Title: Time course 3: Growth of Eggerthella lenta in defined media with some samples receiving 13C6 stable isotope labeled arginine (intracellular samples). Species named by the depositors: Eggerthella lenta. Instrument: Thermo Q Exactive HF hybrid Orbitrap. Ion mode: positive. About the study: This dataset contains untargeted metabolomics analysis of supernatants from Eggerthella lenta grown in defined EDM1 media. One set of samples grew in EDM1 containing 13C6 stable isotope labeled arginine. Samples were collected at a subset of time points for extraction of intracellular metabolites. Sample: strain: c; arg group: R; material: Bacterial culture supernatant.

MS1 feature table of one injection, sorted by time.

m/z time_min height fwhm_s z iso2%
182.9757 4.78 2.2e5 17 - -
214.0291 4.78 1.9e5 3 - -
137.9878 4.78 8.9e4 35 - -
97.9652 4.78 6.5e4 18 - -
233.1220 4.78 6.3e4 124 - -
219.0482 4.78 5.7e4 38 - -
208.1699 4.78 5.6e4 52 - -
174.1129 4.78 5.6e4 9 - -
106.0500 4.78 5.1e4 9 - -
195.9936 4.78 5.0e4 8 - -
336.8032 4.78 4.0e4 12 - -
114.0664 4.78 2.3e5 9 - -
197.1686 4.79 6.7e4 3 - -
143.1544 4.79 5.5e4 54 - -
206.0480 4.79 5.0e4 12 - -
338.3420 4.79 4.4e4 18 - -
318.9082 4.79 4.4e4 21 - -
210.1850 4.79 4.2e4 6 - -
137.9986 4.79 4.1e4 4 - -
161.9735 4.79 3.9e4 75 - -
169.9774 4.80 1.1e5 24 - -
96.9610 4.81 1.6e5 11 - -
197.1679 4.81 1.1e5 19 - -
99.0137 4.81 9.1e4 6 - -
464.7231 4.81 9.0e4 50 - -
167.0933 4.81 4.8e4 6 - -
99.0554 4.81 4.5e4 11 - -
115.9642 4.82 8.3e4 13 - -
144.1133 4.82 7.1e4 7 - -
74.0938 4.82 6.4e4 18 - -
61.0399 4.83 5.1e5 78 - -
60.0446 4.84 5.9e5 25 - -
198.1769 4.84 3.0e5 17 - -
158.9725 4.84 1.7e5 62 - -
214.1434 4.84 1.4e5 4 - -
268.1042 4.85 3.2e5 5 - -
99.0138 4.85 1.1e5 6 - -
198.1960 4.85 8.8e4 8 - -
214.0672 4.86 2.0e5 8 - -
140.9667 4.87 5.7e4 4 - -
214.1500 4.87 2.3e5 4 - -
366.7983 4.87 8.5e4 11 - -
196.1208 4.87 8.1e4 4 - -
234.1153 4.87 6.6e4 7 - -
141.9914 4.87 5.6e4 4 - -
126.1109 4.87 5.3e4 21 - -
614.3824 4.87 4.3e4 4 - -
112.9669 4.87 4.1e4 14 - -
96.9610 4.88 1.4e5 8 - -
182.9399 4.88 7.3e4 26 - -
60.0575 4.88 6.2e4 6 - -
132.0657 4.88 4.1e4 46 - -
348.2385 4.89 6.4e4 3 - -
70.9419 4.89 5.2e4 13 - -
154.1340 4.89 4.9e4 36 - -
361.1397 4.89 4.2e4 3 - -
133.9601 4.89 4.0e4 3 - -
146.0965 4.89 3.9e4 13 - -
144.0810 4.90 2.0e5 4 - -
215.1036 4.90 9.9e4 16 - -
272.9030 4.91 4.7e4 16 - -
122.9641 4.91 4.5e4 33 - -
327.9186 4.92 1.4e5 51 - -
88.0951 4.92 1.0e5 49 - -
332.9115 4.92 9.7e4 10 - -
87.0041 4.92 9.4e4 18 - -
640.5967 4.92 8.5e4 3 - -
182.9989 4.92 7.4e4 9 - -
140.9667 4.92 6.2e4 5 - -
156.1133 4.92 6.1e4 5 - -
165.1138 4.92 5.3e4 47 - -
536.7276 4.92 4.9e4 27 - -
404.8163 4.92 4.8e4 15 - -
87.0442 4.92 4.2e4 9 - -
154.9670 4.92 4.0e4 15 - -
125.1075 4.94 5.3e5 41 - -
115.1231 4.94 4.1e5 51 - -
84.0809 4.94 4.0e5 6 - -
99.0917 4.94 1.5e5 5 - -
116.1435 4.94 1.4e5 25 - -
364.7979 4.94 1.3e5 56 - -
260.1511 4.94 5.5e4 15 - -
194.1181 4.94 5.0e4 23 - -
145.9795 4.94 4.7e4 10 - -
248.8624 4.94 4.6e4 10 - -
184.1336 4.94 4.6e4 28 - -
73.0761 4.94 3.0e5 95 - -
214.1156 4.94 1.1e5 6 - -
90.0914 4.94 8.7e4 6 - -
182.9716 4.94 8.3e4 3 - -
315.1275 4.94 6.3e4 4 - -
214.1336 4.94 5.7e4 6 - -
182.1177 4.94 5.6e4 5 - -
505.7497 4.94 5.4e4 61 - -
220.1704 4.94 5.2e4 42 - -
164.1072 4.94 5.0e4 12 - -
64.0160 4.94 4.8e4 27 - -
227.2196 4.94 4.5e4 10 - -
200.0740 4.95 4.1e4 5 - -
83.0856 4.96 3.3e5 5 - -
178.1441 4.96 2.4e5 5 - -
97.5145 4.96 1.4e5 42 - -
154.1227 4.96 6.0e4 6 - -
178.1595 4.96 5.0e4 24 - -
89.0419 4.97 3.6e5 2 - -
214.0705 4.97 2.8e5 8 - -
214.1188 4.97 1.5e5 3 - -
99.0137 4.97 1.3e5 3 - -
183.1496 4.97 9.2e4 46 - -
60.0576 4.97 8.6e4 3 - -
623.1871 4.97 4.1e4 3 - -
667.0122 4.98 6.3e4 12 - -
128.0821 4.98 4.4e4 43 - -
98.0137 4.99 8.1e4 16 - -
214.0486 4.99 7.3e4 5 - -
208.1809 5.00 2.1e5 39 - -
181.1390 5.00 1.4e5 50 - -
649.4019 5.00 5.9e4 5 - -
214.2050 5.00 4.5e4 5 - -
181.1700 5.00 4.4e4 15 - -
100.0776 5.00 4.2e4 11 - -
130.1228 5.00 3.9e4 10 - -
215.1051 5.01 1.2e5 16 - -
163.9907 5.01 1.2e5 29 - -
343.2956 5.01 1.1e5 6 - -
198.1955 5.01 9.5e4 15 - -
684.6228 5.01 6.6e4 6 - -
125.0905 5.01 6.5e4 52 - -
115.9794 5.01 5.7e4 11 - -
269.2228 5.01 4.6e4 8 - -
193.1056 5.01 3.8e4 7 - -
437.7966 5.01 3.8e4 18 - -
96.9611 5.02 1.1e5 18 - -
197.1681 5.02 8.2e4 11 - -
667.2129 5.02 5.8e4 7 - -
144.9889 5.02 5.0e4 7 - -
214.0672 5.03 2.4e5 7 - -
693.4289 5.03 7.4e4 3 - -
109.0225 5.03 7.4e4 19 - -
60.0574 5.03 7.3e4 5 - -
60.0810 5.03 7.3e4 3 - -
90.0414 5.03 6.7e4 4 - -
146.0924 5.03 6.5e4 4 - -
140.9667 5.03 5.0e4 10 - -
213.9740 5.03 4.7e4 8 - -
206.0668 5.03 4.6e4 11 - -
254.2233 5.03 4.5e4 17 - -
162.0584 5.03 4.2e4 3 - -
197.9800 5.03 4.1e4 6 - -
61.0109 5.04 2.4e5 4 - -
159.0267 5.04 5.2e4 77 - -
196.1560 5.04 1.1e5 28 - -
112.9669 5.04 4.5e4 25 - -
226.1923 5.04 3.9e4 10 - -
141.9536 5.05 3.0e5 3 - -
198.1769 5.05 2.9e5 22 - -
89.5068 5.05 2.6e5 40 - -
214.1156 5.05 1.1e5 16 - -
209.9460 5.05 7.1e4 81 - -
97.9655 5.05 6.9e4 3 - -
214.1315 5.05 5.5e4 7 - -
103.1312 5.05 4.5e4 32 - -
182.9689 5.05 4.3e4 6 - -
128.1184 5.06 3.6e5 109 - -
196.1803 5.06 2.3e5 40 - -
98.0714 5.06 2.0e5 5 - -
218.1746 5.06 1.2e5 5 - -
226.1446 5.06 9.8e4 5 - -
60.0576 5.06 8.8e4 12 - -
214.0603 5.06 7.0e4 8 - -
676.0182 5.06 5.6e4 6 - -
168.9197 5.06 5.4e4 9 - -
200.0742 5.06 4.9e4 8 - -
187.9848 5.06 4.3e4 5 - -
313.9291 5.06 3.9e4 24 - -
334.2228 5.07 3.3e5 3 1 -
196.1836 5.07 9.3e4 5 - -
184.5399 5.07 8.1e4 34 - -
702.2324 5.07 6.6e4 6 - -
112.0870 5.07 6.3e4 6 - -
277.8604 5.07 6.3e4 100 - -
711.2402 5.07 5.4e4 4 - -
112.0758 5.07 4.6e4 60 - -
88.0216 5.07 4.1e4 31 - -
99.0138 5.08 1.1e5 9 - -
214.2107 5.08 4.2e4 4 - -
632.3937 5.08 4.2e4 4 - -
214.9773 5.09 1.2e5 11 - -
158.0350 5.09 3.8e4 5 - -
110.5219 5.10 8.7e4 24 - -
198.1736 5.10 5.2e4 12 - -
115.9642 5.10 4.8e4 22 - -
276.8972 5.10 4.6e4 17 - -
127.0980 5.11 2.3e5 3 - -
213.2075 5.11 1.2e5 10 - -
214.1261 5.11 7.5e4 7 - -
214.0481 5.11 6.4e4 16 - -
196.9433 5.11 3.8e4 6 - -
214.1499 5.14 2.8e5 9 - -
331.9167 5.14 4.4e4 4 - -
151.0867 5.14 3.9e4 12 - -
214.1089 5.15 3.0e5 26 - -
130.9666 5.15 1.1e5 30 - -
141.9696 5.15 5.4e4 6 - -
183.0010 5.15 4.7e4 20 - -
74.0847 5.15 4.0e4 28 - -
220.1704 5.16 6.1e4 98 - -
140.9667 5.16 4.9e4 6 - -
343.2120 5.16 4.7e4 30 - -
156.1498 5.16 4.3e4 35 - -
181.1337 5.16 4.1e4 14 - -
214.0632 5.17 1.7e5 8 - -
639.7314 5.17 4.3e4 4 - -
131.1181 5.18 4.1e5 90 - -
143.9592 5.18 3.7e5 11 - -
143.1181 5.18 5.7e4 7 - -
141.9290 5.18 5.1e4 5 - -
206.0668 5.18 5.1e4 16 - -
213.9674 5.18 5.0e4 34 - -
141.9912 5.18 4.8e4 16 - -
80.0496 5.18 4.5e4 22 - -
85.0761 5.19 3.5e5 7 - -
214.1124 5.19 3.0e5 8 - -
196.1800 5.19 2.4e5 47 - -
99.0139 5.19 1.2e5 14 - -
196.1517 5.19 8.3e4 9 - -
214.1364 5.19 7.0e4 6 - -
198.1600 5.19 6.8e4 34 - -
209.9459 5.19 6.2e4 39 - -
239.1494 5.19 5.6e4 22 - -
182.9703 5.19 4.4e4 8 - -
197.1676 5.20 9.9e4 14 - -
195.1233 5.20 6.2e4 4 - -
142.0040 5.21 1.8e5 37 - -
101.0962 5.21 9.0e4 40 - -
124.0758 5.22 5.7e4 5 - -
173.1283 5.22 4.2e4 22 - -
196.1201 5.23 7.2e4 10 - -
213.1970 5.23 5.6e4 5 - -
180.1501 5.23 4.4e4 44 - -
86.0601 5.24 2.0e5 21 - -
224.9885 5.24 4.7e4 4 - -
144.9569 5.25 3.9e4 9 - -
196.1658 5.26 4.5e5 8 - -
214.0564 5.26 9.6e4 16 - -
140.1073 5.26 4.9e4 20 - -
214.0312 5.27 3.0e5 13 - -
213.2130 5.28 1.6e5 11 - -
320.2070 5.28 1.5e5 3 - -
141.9536 5.29 1.7e5 7 - -
214.1226 5.29 6.7e4 10 - -
233.1220 5.29 5.8e4 101 - -
127.0868 5.29 5.7e4 38 - -
200.0743 5.29 5.6e4 31 - -
140.9666 5.29 4.7e4 17 - -
183.0309 5.29 4.6e4 26 - -
215.1511 5.29 4.0e4 9 - -
105.0448 5.30 1.8e5 79 - -
214.0604 5.30 9.2e4 8 - -
231.1031 5.30 4.7e4 5 - -
73.0649 5.30 4.2e5 42 - -
77.9989 5.30 7.0e4 35 - -
182.9946 5.31 1.2e5 18 - -
196.1539 5.31 8.9e4 19 - -
119.0857 5.31 8.1e4 139 - -
196.1188 5.31 7.7e4 10 - -
97.0762 5.31 7.2e4 51 - -
219.0482 5.31 6.9e4 23 - -
135.1018 5.31 4.6e4 14 - -
198.1335 5.31 4.1e4 6 - -
195.1858 5.31 3.8e4 8 - -
159.1130 5.32 3.2e5 58 1 -
182.9756 5.32 1.1e5 8 - -
104.0707 5.32 1.1e5 71 - -
148.0982 5.32 7.5e4 42 - -
76.0394 5.32 6.8e4 11 - -
209.0923 5.32 5.8e4 59 - -
214.2042 5.32 5.8e4 54 - -
78.0422 5.32 4.8e4 14 - -
214.1295 5.33 8.6e4 12 - -
196.2202 5.33 7.2e4 22 - -
184.1446 5.33 5.3e4 23 - -
168.9198 5.33 5.1e4 19 - -
126.1026 5.33 4.4e4 26 - -
214.9717 5.34 1.9e5 18 - -
143.9592 5.38 3.0e5 7 - -
74.0978 5.38 1.8e5 3 - -
302.1964 5.38 1.4e5 4 - -
141.9654 5.38 1.2e5 25 - -
198.1961 5.38 8.2e4 6 - -
258.1703 5.39 5.5e5 3 1 -
276.8973 5.39 4.1e4 7 - -
127.0728 5.42 5.4e5 4 - -
585.3750 5.42 5.7e4 4 - -
194.1180 5.42 4.7e4 6 - -
60.0446 5.43 6.2e5 11 - -
293.1912 5.43 1.6e5 4 2 -
214.9772 5.43 9.3e4 12 - -
98.9614 5.43 8.7e4 13 - -
584.3571 5.43 5.4e4 15 - -
142.0003 5.43 4.7e4 165 - -
135.1210 5.43 3.8e4 16 - -
214.0322 5.44 3.5e5 23 - -
214.0639 5.44 1.5e5 13 - -
107.0704 5.44 1.1e5 73 - -
214.0594 5.44 8.2e4 5 - -
196.1195 5.44 7.5e4 18 - -
198.1769 5.45 2.9e5 35 - -
213.2077 5.45 9.7e4 12 - -
84.0445 5.45 6.3e4 30 - -
228.2334 5.45 5.1e4 6 - -
214.2080 5.45 4.4e4 7 - -
140.1072 5.45 4.4e4 9 - -
61.0399 5.46 3.2e5 3 - -
141.9536 5.46 9.7e4 7 - -
183.9851 5.46 9.0e4 8 - -
182.9760 5.46 8.7e4 6 - -
96.9612 5.46 6.2e4 10 - -
215.1042 5.47 1.1e5 9 - -
214.1313 5.47 7.0e4 11 - -
214.0487 5.47 6.6e4 8 - -
231.1303 5.47 6.2e4 3 - -
75.0554 5.47 5.9e4 6 - -
206.0668 5.47 4.3e4 82 - -
214.1504 5.48 2.1e5 8 - -
142.0040 5.48 1.9e5 24 - -
99.0554 5.48 4.2e4 25 - -
76.0758 5.49 2.5e5 4 - -
129.1023 5.49 1.3e5 64 - -
228.1050 5.49 1.2e5 11 - -
93.0739 5.49 9.8e4 28 - -
170.1289 5.49 7.2e4 12 - -
214.0450 5.49 7.1e4 5 - -
606.3701 5.49 4.2e4 11 - -
241.2282 5.49 4.0e4 4 - -
61.0399 5.50 3.0e5 7 - -
145.0973 5.50 1.1e5 48 - -
76.0394 5.50 7.8e4 13 - -
234.1153 5.50 6.7e4 113 - -
215.1089 5.50 5.4e4 3 - -
213.9741 5.50 5.1e4 37 - -
246.2428 5.50 4.3e4 5 - -
214.0671 5.51 2.4e5 12 - -
196.1869 5.51 7.8e4 12 - -
271.1783 5.51 6.7e4 3 - -
196.1501 5.51 5.5e4 9 - -
141.9694 5.51 4.1e4 8 - -
110.0602 5.52 1.7e5 5 - -
182.9951 5.52 8.0e4 5 - -
194.1181 5.52 4.5e4 20 - -
437.7969 5.52 4.0e4 4 - -
293.1911 5.53 1.6e5 4 2 -
150.0584 5.53 1.6e5 36 - -
121.0649 5.53 9.6e4 6 - -
306.1912 5.53 7.7e4 3 - -
540.3309 5.53 6.0e4 37 - -
585.3752 5.53 4.6e4 3 - -
182.9758 5.54 8.4e4 15 - -
218.0911 5.54 4.6e4 24 - -
155.1181 5.55 1.4e5 32 - -
106.0499 5.55 4.5e4 8 - -
197.1679 5.56 1.2e5 26 - -
195.1233 5.56 6.6e4 42 - -
240.2067 5.56 5.0e4 33 - -
158.0348 5.56 4.8e4 9 - -
239.1494 5.56 4.7e4 9 - -
87.0442 5.56 4.4e4 35 - -
126.1027 5.56 4.3e4 33 - -
90.0915 5.59 1.9e5 4 - -
158.0241 5.59 1.6e5 25 - -
146.1178 5.59 1.5e5 5 - -
198.1955 5.59 8.7e4 35 - -
174.1129 5.59 4.1e4 15 - -
227.2196 5.59 3.9e4 9 - -
60.0576 5.60 1.0e5 22 - -
99.0137 5.60 5.7e4 7 - -
74.0714 5.61 3.5e5 3 - -
61.0399 5.62 3.2e5 10 - -
148.0428 5.62 2.0e5 26 - -
60.0446 5.63 5.2e5 12 - -
111.0918 5.63 1.8e5 33 - -
213.2074 5.63 9.9e4 6 - -
392.2467 5.63 7.6e4 14 - -
313.1435 5.63 6.4e4 113 - -
254.2233 5.63 6.3e4 20 - -
173.1284 5.63 4.3e4 33 - -
188.1289 5.63 4.0e4 6 - -
314.8501 5.64 9.4e4 72 - -
198.1741 5.64 7.2e4 14 - -
78.0423 5.64 6.9e4 8 - -
193.9298 5.64 4.5e4 30 - -
71.0686 5.65 4.5e5 4 - -
60.0640 5.65 3.2e5 66 - -
143.9593 5.65 2.3e5 18 - -
84.0809 5.65 1.8e5 15 - -
148.1082 5.65 1.7e5 8 - -
113.0840 5.65 1.2e5 4 - -
77.0374 5.65 8.9e4 21 - -
135.1145 5.65 6.2e4 5 - -
154.9670 5.65 5.1e4 8 - -
